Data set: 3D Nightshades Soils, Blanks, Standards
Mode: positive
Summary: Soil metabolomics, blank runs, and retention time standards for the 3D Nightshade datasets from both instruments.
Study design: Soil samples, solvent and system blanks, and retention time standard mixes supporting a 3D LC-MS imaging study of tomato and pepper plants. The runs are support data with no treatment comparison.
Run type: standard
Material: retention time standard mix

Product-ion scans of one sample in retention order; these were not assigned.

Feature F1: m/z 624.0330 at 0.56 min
# mz	RA
622.028	100
540.004	14
477.988	6
558.016	4
393.969	4
475.992	3
413.974	3
415.970	3
455.986	2
624.032	2

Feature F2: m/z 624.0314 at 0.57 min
# mz	RA
622.029	100
540.004	13
477.987	7
558.015	6
475.992	4
393.968	4
541.007	3
624.033	3
331.953	3
415.969	3

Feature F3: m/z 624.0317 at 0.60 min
# mz	RA
622.029	100
540.005	13
477.988	5
558.015	4
455.986	3
475.992	3
624.030	2
393.969	2
413.976	2
541.007	2

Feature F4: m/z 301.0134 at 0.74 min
# mz	RA
221.056	100
186.087	65
185.080	33
223.054	27
204.029	20
187.089	14
222.060	9
107.060	7
219.040	4
206.027	4

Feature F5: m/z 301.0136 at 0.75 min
# mz	RA
221.056	100
186.088	88
185.080	34
223.054	32
204.029	25
222.057	16
108.067	10
187.091	10
206.027	8
107.059	8

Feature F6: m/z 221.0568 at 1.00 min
# mz	RA
186.087	100
221.056	44
185.079	40
108.067	25
107.059	13
187.089	11
159.077	7
169.061	7

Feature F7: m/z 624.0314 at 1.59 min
# mz	RA
622.029	100
540.005	14
477.988	5
558.014	5
393.970	3
475.991	3
624.030	3
455.988	3
413.975	3
541.007	2

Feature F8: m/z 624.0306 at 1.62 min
# mz	RA
622.029	100
540.004	13
477.988	6
393.969	5
558.017	4
475.992	4
455.987	4
413.973	3
624.030	2
415.972	2

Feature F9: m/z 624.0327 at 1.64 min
# mz	RA
622.030	100
540.004	15
477.988	6
393.968	5
558.016	5
413.974	3
455.983	3
415.970	3
475.992	3
624.030	2

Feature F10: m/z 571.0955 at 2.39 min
# mz	RA
301.071	100
293.011	19
302.073	14
303.068	7
208.012	4
295.011	3
294.016	2
156.010	2
146.066	1

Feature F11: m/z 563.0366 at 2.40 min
# mz	RA
293.012	100
156.009	15
271.029	15
294.015	12
295.008	12
344.997	9
308.976	8
326.986	5
279.089	4
311.022	3

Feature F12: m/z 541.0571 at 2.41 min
# mz	RA
271.032	100
156.011	94
272.033	17
108.044	12
273.027	12
157.012	10
158.006	5
116.027	3
177.972	1

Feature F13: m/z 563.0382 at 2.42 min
# mz	RA
293.012	100
156.009	26
271.029	15
294.014	12
326.987	10
308.976	7
295.009	7
344.999	6
108.044	3
157.012	3

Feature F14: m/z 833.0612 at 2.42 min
# mz	RA
293.013	100
271.030	16
156.010	15
294.015	9
579.002	8
295.008	7
597.013	4
308.977	4
326.987	3
344.997	2

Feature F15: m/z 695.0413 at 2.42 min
# mz	RA
156.009	100
271.030	85
579.000	46
308.977	31
326.987	29
344.997	24
597.012	23
272.032	14
580.996	11
108.043	11

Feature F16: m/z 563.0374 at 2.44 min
# mz	RA
293.012	100
156.009	16
271.030	15
294.014	15
326.987	11
295.008	9
308.976	6
344.998	5
108.042	4
279.087	4

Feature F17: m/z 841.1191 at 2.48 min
# mz	RA
301.070	100
293.012	50
302.072	13
294.013	10
295.008	8
303.071	5

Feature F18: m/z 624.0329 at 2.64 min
# mz	RA
622.029	100
540.005	17
477.987	6
558.016	5
475.991	4
393.969	4
413.976	4
455.986	3
331.952	3
415.973	3

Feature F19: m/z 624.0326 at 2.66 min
# mz	RA
622.028	100
540.005	13
477.987	5
558.015	4
455.985	3
475.992	3
393.969	3
415.972	3
624.030	3
413.975	2

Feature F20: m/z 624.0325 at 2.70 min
# mz	RA
622.029	100
540.005	17
477.989	6
558.014	6
393.967	4
455.986	4
475.990	4
624.034	3
331.952	2
415.971	2

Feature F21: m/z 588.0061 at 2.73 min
# mz	RA
307.001	100
285.018	13
156.009	13
322.966	9
287.015	6
340.975	6
308.006	6
358.984	4
286.021	4
324.962	2

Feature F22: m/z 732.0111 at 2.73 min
# mz	RA
156.010	100
285.019	80
322.965	36
287.015	35
340.977	27
358.987	24
624.989	21
606.979	21
626.985	18
608.974	13

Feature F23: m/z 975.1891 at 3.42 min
# mz	RA
355.043	100
356.045	18
333.061	10
357.042	5
311.081	4
681.082	3
349.025	3
661.102	3
385.047	2
663.098	2

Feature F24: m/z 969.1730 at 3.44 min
# mz	RA
659.102	100
349.026	70
385.048	62
367.038	58
660.102	34
311.079	29
661.095	18
350.030	15
386.048	10
368.040	10

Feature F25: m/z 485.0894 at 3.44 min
# mz	RA
311.079	100
385.048	50
349.025	49
367.036	35
156.075	30
156.010	21
173.075	19
386.050	12
312.081	12
368.035	11

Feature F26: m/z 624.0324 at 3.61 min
# mz	RA
622.029	100
540.006	12
477.987	5
558.013	5
455.988	3
393.969	3
331.951	3
624.032	3
475.991	3
415.973	2

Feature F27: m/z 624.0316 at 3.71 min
# mz	RA
622.029	100
540.005	15
477.986	5
558.016	5
393.968	3
475.991	3
413.975	2
624.034	2
415.971	2
455.984	2

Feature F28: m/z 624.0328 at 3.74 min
# mz	RA
622.028	100
540.004	14
477.987	6
475.991	4
455.985	4
558.015	3
393.968	3
413.976	3
624.033	2
415.971	2

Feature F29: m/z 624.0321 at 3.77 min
# mz	RA
622.029	100
540.005	13
477.987	7
558.016	5
475.991	4
455.984	3
393.969	3
415.971	3
413.978	3
624.033	2

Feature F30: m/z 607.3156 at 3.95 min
# mz	RA
278.189	100
279.192	22
233.130	14
234.134	3
280.195	3
117.068	2
105.069	2
191.084	2

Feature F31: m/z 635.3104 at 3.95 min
# mz	RA
278.189	100
312.122	30
279.192	24
233.131	20
313.128	7
280.195	5
234.136	3
191.085	3
218.103	2
117.068	2

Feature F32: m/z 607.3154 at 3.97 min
# mz	RA
278.189	100
279.191	19
233.131	16
234.133	4
117.069	3
191.084	2
105.069	2
280.196	2
155.082	1

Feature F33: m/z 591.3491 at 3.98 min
# mz	RA
278.189	100
279.192	18
233.131	12
234.134	3
105.069	2
117.068	1
280.194	1
191.083	1
155.084	1

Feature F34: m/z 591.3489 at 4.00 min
# mz	RA
278.189	100
279.192	20
233.130	14
234.134	3
105.069	2
117.068	2
191.084	2
280.194	2
155.084	1

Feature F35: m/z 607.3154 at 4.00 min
# mz	RA
278.189	100
279.193	23
233.132	14
234.132	5
280.193	4
191.082	4
117.070	3
105.068	3
178.075	2
129.066	2

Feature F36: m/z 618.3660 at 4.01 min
# mz	RA
278.187	100
540.005	84
477.989	46
558.013	30
279.193	24
233.131	20
475.995	19
393.969	18
351.957	12
455.984	12

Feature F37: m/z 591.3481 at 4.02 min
# mz	RA
278.189	100
279.192	21
233.131	14
117.068	4
234.133	3
191.083	3
105.069	2
155.084	2
280.196	2
179.084	1

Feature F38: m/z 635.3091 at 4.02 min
# mz	RA
278.189	100
312.121	29
279.191	20
233.130	12
313.124	4
117.068	4
191.084	2
234.134	2
105.067	2
91.056	2

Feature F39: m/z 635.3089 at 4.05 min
# mz	RA
278.189	100
312.120	29
279.191	22
233.130	15
280.190	5
313.124	5
105.067	5
234.136	4
117.069	4
191.085	3

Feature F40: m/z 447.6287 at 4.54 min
# mz	RA
314.084	100
268.095	62
305.079	40
269.099	23
316.083	14
315.087	12
298.071	9
240.068	8
258.076	8
276.087	7

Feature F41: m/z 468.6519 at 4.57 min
# mz	RA
319.094	100
328.100	82
468.652	10
268.094	10
329.101	7
320.096	7
370.094	3
388.104	2
269.097	2
330.098	2

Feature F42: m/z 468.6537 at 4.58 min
# mz	RA
319.094	100
328.099	90
268.094	11
468.652	11
329.102	8
320.096	7
370.092	3
388.104	3
321.091	2
322.101	2

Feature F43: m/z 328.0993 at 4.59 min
# mz	RA
268.094	100
328.099	59
319.094	46
269.097	17
212.106	13
310.070	6
280.061	5
184.109	5
298.073	4
319.225	4

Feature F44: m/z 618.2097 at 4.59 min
# mz	RA
322.105	100
323.106	12
268.094	10
319.094	9
328.099	8
468.652	4
469.153	2
322.690	2
300.120	2
269.098	2

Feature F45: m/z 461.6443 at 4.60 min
# mz	RA
328.099	100
319.094	98
268.094	34
321.090	21
311.105	13
320.094	12
312.087	11
329.103	11
269.098	9
322.097	9

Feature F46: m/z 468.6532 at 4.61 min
# mz	RA
328.099	100
319.094	77
322.102	11
268.096	9
468.652	9
320.099	8
329.103	7
388.102	7
370.093	5
319.247	4

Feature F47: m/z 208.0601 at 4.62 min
# mz	RA
184.112	100
165.112	96
148.083	72
166.093	70

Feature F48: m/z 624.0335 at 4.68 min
# mz	RA
622.029	100
540.004	15
322.103	10
477.988	7
558.013	5
475.991	5
393.969	4
323.106	4
455.985	4
624.030	3

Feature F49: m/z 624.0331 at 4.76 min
# mz	RA
622.029	100
540.005	14
477.987	6
558.016	4
393.970	4
475.992	4
455.986	4
413.974	3
415.971	3
331.952	3

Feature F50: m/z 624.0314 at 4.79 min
# mz	RA
622.029	100
540.005	14
477.987	7
558.015	6
393.969	5
475.992	4
455.985	3
331.951	3
413.976	2
624.034	2

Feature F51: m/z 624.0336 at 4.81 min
# mz	RA
622.029	100
540.005	18
477.989	4
475.992	4
393.970	4
455.984	4
415.972	4
558.016	3
331.951	3
413.973	2

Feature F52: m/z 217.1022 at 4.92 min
# mz	RA
212.107	100
217.102	93
181.045	40
195.055	33
204.058	33

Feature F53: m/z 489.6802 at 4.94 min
# mz	RA
333.112	100
342.117	78
319.096	27
328.101	22
489.678	17
268.096	14
334.113	8
314.085	8
305.079	7
343.119	6

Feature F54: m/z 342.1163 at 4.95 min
# mz	RA
268.094	100
269.098	15
342.115	14
333.110	12
314.082	9
328.100	8
319.093	7
305.077	7
240.071	5
212.104	5

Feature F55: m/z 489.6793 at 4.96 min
# mz	RA
333.112	100
342.117	78
328.101	22
319.095	20
489.678	20
268.096	12
334.114	8
343.118	8
314.085	7
305.080	6

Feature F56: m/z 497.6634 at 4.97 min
# mz	RA
341.098	100
268.096	82
342.098	36
370.072	16
386.067	16
269.098	15
343.097	13
327.081	11
328.083	6
340.100	5

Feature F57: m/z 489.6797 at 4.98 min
# mz	RA
333.112	100
342.117	72
319.096	25
489.678	23
328.101	20
268.096	12
305.080	9
334.114	8
314.084	6
343.119	6

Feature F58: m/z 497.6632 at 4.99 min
# mz	RA
341.096	100
268.095	88
342.098	39
386.068	25
370.072	23
343.097	17
269.098	15
327.081	13
328.082	8
340.097	7

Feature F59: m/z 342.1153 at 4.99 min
# mz	RA
268.095	100
333.110	24
328.099	19
269.097	19
342.115	19
319.093	19
314.085	17
305.076	8
212.103	7
240.067	6

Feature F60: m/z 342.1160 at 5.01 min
# mz	RA
268.095	100
333.109	23
328.098	20
319.093	20
314.082	19
342.116	17
269.098	12
305.081	11
240.066	9
298.072	8

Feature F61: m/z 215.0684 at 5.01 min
# mz	RA
212.106	100
184.110	90
190.084	65
154.063	62
162.088	60
181.043	44
190.045	39

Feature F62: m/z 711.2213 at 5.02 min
# mz	RA
398.089	100
416.100	59
399.094	27
336.119	16
417.104	13
337.123	9
370.058	7
400.091	7
240.068	5
388.069	4

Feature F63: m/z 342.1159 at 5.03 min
# mz	RA
268.095	100
342.115	27
333.109	26
269.098	22
328.099	22
314.083	21
305.078	18
319.095	16
240.066	11
258.079	10

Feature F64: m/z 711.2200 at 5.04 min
# mz	RA
398.089	100
416.101	51
399.093	23
336.118	22
417.105	15
370.057	11
337.124	8
418.105	5
328.083	5
240.069	4

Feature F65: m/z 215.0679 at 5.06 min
# mz	RA
212.105	100
184.110	54
190.082	42
213.111	40

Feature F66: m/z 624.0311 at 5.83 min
# mz	RA
622.029	100
540.004	18
477.988	9
455.983	5
393.968	5
558.016	4
475.993	4
413.974	4
289.941	3
541.010	3

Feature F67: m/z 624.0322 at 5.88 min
# mz	RA
622.029	100
540.004	15
477.989	6
475.996	5
393.968	4
455.988	4
415.970	4
558.016	4
624.033	3
413.975	2

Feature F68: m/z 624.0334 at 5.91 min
# mz	RA
622.029	100
540.006	14
477.989	6
558.018	5
455.984	4
475.992	3
415.970	3
393.971	3
331.950	3
413.976	2

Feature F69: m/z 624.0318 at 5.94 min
# mz	RA
622.029	100
540.005	16
477.987	8
558.014	6
475.994	5
393.967	4
624.032	3
415.970	2
455.985	2
331.951	2

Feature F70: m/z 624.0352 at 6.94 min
# mz	RA
622.029	100
540.004	12
477.988	6
558.016	5
624.031	4
455.987	4
393.969	3
475.990	3
331.951	3
541.008	2

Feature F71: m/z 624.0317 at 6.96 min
# mz	RA
622.029	100
540.005	15
477.986	8
558.015	6
393.970	4
455.984	3
331.954	3
475.991	3
415.969	3
541.007	3

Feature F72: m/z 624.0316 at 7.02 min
# mz	RA
622.029	100
540.004	15
477.987	6
558.016	5
393.968	4
455.987	3
475.992	3
413.978	3
331.951	3
415.975	2

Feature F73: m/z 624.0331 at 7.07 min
# mz	RA
622.029	100
540.005	17
477.987	7
393.968	5
558.016	4
541.005	4
455.983	4
475.994	3
415.972	3
413.972	3

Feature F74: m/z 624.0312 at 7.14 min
# mz	RA
622.029	100
540.005	13
477.987	7
558.014	6
455.985	4
475.992	4
624.034	4
413.974	4
393.968	3
541.009	2

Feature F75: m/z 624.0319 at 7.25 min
# mz	RA
622.028	100
540.003	14
477.986	7
558.014	6
455.984	5
475.990	4
393.967	3
413.976	3
624.035	3
351.959	3

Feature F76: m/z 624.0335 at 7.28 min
# mz	RA
622.029	100
540.005	15
477.988	6
558.014	6
393.969	5
475.993	4
455.987	4
413.976	3
289.942	3
331.952	3

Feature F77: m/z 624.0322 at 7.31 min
# mz	RA
622.029	100
540.006	17
477.987	7
558.015	5
393.968	5
475.992	4
455.986	3
624.031	3
415.972	3
541.005	2

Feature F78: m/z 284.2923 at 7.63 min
# mz	RA
284.292	100
282.219	32
134.094	12
116.103	5
130.120	4

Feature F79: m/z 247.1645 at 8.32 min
# mz	RA
124.085	100
148.084	25
165.111	15
107.059	8
189.110	6
149.089	6
125.089	5
245.095	5

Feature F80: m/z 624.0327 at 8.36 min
# mz	RA
622.029	100
540.004	15
477.988	6
558.016	6
624.032	4
475.991	4
393.970	4
455.985	3
413.976	3
331.952	2

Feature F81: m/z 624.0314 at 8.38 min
# mz	RA
622.029	100
540.006	14
477.987	5
455.984	4
558.012	4
413.974	3
393.968	3
331.953	3
415.971	3
475.990	2

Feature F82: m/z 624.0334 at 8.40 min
# mz	RA
622.028	100
540.004	11
558.013	5
624.029	4
475.990	4
477.989	4
393.971	4
455.986	3
413.973	3
269.934	2

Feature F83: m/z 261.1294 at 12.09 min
# mz	RA
261.130	100
259.163	2

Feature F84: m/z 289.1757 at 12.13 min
# mz	RA
166.096	100
124.086	54
148.085	15
190.095	12
167.098	12
125.070	12
207.122	9
164.117	6
165.112	5
231.120	4

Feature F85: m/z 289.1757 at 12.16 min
# mz	RA
124.086	100
166.095	91
165.112	42
148.085	31
207.122	17
190.095	15
231.122	11
189.111	10
167.098	9
125.071	8

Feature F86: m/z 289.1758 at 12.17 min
# mz	RA
165.111	100
124.086	67
166.095	52
148.085	27
167.100	9
189.110	8
207.122	7
190.096	7
231.124	7
230.136	6

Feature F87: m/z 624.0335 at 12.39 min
# mz	RA
622.029	100
540.004	16
477.988	6
558.014	5
393.969	4
475.992	4
455.985	4
624.033	3
413.975	2
331.953	2

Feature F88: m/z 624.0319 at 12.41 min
# mz	RA
622.028	100
540.004	12
477.988	6
558.016	4
455.985	4
475.990	3
393.968	3
413.975	3
624.030	2
541.005	2

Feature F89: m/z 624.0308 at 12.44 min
# mz	RA
622.029	100
540.005	13
558.015	4
477.988	4
475.991	3
393.969	3
455.986	2
624.033	2
413.975	2
331.951	2

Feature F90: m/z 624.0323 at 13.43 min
# mz	RA
622.029	100
540.005	13
558.016	5
477.986	5
475.991	4
393.969	3
455.984	2
351.958	2
331.951	2
289.940	2

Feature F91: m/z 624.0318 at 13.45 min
# mz	RA
622.029	100
540.004	14
477.987	6
393.968	5
558.014	5
475.993	4
455.987	3
413.975	3
331.951	2
624.033	2

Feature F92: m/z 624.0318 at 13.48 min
# mz	RA
622.029	100
540.004	12
477.986	6
558.015	4
393.969	4
475.992	3
413.973	2
455.985	2
415.970	2
624.033	2

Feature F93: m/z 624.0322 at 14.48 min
# mz	RA
622.029	100
540.005	14
477.988	6
558.014	5
475.991	4
455.985	4
393.969	4
415.970	3
413.974	2
331.951	2

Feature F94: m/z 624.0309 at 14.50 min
# mz	RA
622.029	100
540.004	13
477.986	6
558.013	5
393.969	3
455.986	3
475.992	3
413.975	3
415.970	2
331.951	2

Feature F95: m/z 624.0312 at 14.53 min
# mz	RA
622.029	100
540.004	14
477.989	6
558.014	6
393.967	5
475.990	3
455.985	3
331.951	3
413.974	3
541.008	2
